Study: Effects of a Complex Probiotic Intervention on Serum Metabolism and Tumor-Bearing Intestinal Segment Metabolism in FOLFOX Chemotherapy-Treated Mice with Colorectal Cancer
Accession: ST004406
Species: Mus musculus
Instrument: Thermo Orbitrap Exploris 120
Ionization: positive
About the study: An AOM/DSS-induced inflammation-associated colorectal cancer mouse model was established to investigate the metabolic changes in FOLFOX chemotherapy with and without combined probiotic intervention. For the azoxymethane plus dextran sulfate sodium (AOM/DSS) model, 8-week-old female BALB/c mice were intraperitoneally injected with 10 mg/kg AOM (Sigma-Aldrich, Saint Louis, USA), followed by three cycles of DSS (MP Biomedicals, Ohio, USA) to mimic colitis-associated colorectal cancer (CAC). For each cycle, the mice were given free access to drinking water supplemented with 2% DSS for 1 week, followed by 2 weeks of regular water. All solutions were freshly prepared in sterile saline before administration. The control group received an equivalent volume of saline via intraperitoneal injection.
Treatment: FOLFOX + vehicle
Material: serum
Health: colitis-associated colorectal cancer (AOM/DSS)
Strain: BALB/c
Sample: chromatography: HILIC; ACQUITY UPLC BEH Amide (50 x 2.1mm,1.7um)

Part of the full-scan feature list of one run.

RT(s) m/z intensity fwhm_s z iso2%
296 1090.918 1.5e5 14 - -
296 319.162 1.3e5 21 - -
296 190.157 9.7e4 10 - -
296 1039.022 8.4e4 10 - -
297 130.086 3.1e6 17 1 -
297 84.081 9.1e5 7 - -
297 191.077 1.6e5 16 - -
297 971.374 1.5e5 14 3 -
297 169.094 1.4e5 13 - -
297 876.440 1.2e5 17 - -
297 971.819 1.0e5 13 - -
298 144.102 1.8e5 9 - -
298 391.961 7.4e4 40 - -
298 874.239 7.2e4 12 - -
298 874.436 7.1e4 16 - -
298 1091.042 1.2e5 27 - -
298 1187.167 8.2e4 7 - -
298 147.105 8.1e4 8 - -
298 974.040 7.1e4 10 - -
299 175.132 2.1e5 23 - -
299 1038.647 9.5e4 19 - -
299 148.110 8.8e4 15 - -
299 189.149 8.6e4 10 - -
300 216.134 8.9e4 74 - -
300 214.647 7.2e4 4 - -
301 161.129 2.2e6 13 1 -
301 357.250 1.5e6 4 1 -
301 179.129 1.6e5 5 - -
301 973.379 7.0e4 17 - -
301 175.103 1.4e5 12 - -
302 208.156 2.2e5 13 - -
304 369.250 3.1e5 5 1 -
304 185.128 7.6e4 18 - -
304 83.060 1.2e6 35 - -
304 156.070 1.7e5 17 - -
305 175.143 2.2e6 9 1 -
305 110.071 1.4e6 19 - -
305 309.166 1.1e6 43 1 -
306 151.626 3.6e5 5 2 -
306 228.090 1.1e5 35 - -
307 298.188 4.4e5 11 1 -
307 156.069 1.5e5 17 - -
307 188.176 9.2e4 70 - -
307 197.989 9.1e4 65 - -
309 74.060 6.3e5 80 - -
309 175.127 2.4e5 12 - -
310 290.269 1.4e5 90 - -
311 156.080 2.9e5 7 - -
312 206.152 2.2e5 12 2 -
312 301.141 1.2e5 43 - -
313 202.180 1.2e5 106 - -
314 199.108 8.9e4 74 - -
315 191.154 7.9e4 28 - -
316 114.066 9.4e5 92 - -
316 250.178 1.3e5 46 - -
316 151.123 8.2e4 32 - -
317 83.060 1.6e6 27 - -
317 97.076 7.2e5 103 1 -
317 146.081 2.3e5 108 - -
317 120.081 2.0e5 19 - -
317 99.092 1.0e5 31 - -
317 177.139 9.2e4 23 - -
317 127.098 7.6e4 24 - -
317 122.081 9.9e5 52 - -
317 165.139 7.7e4 25 - -
326 130.159 4.8e5 15 1 -
327 260.213 1.0e5 18 - -
329 246.197 8.7e4 21 - -
337 250.988 1.1e5 24 - -
342 338.342 2.3e5 26 1 -
343 647.461 1.2e5 22 1 -
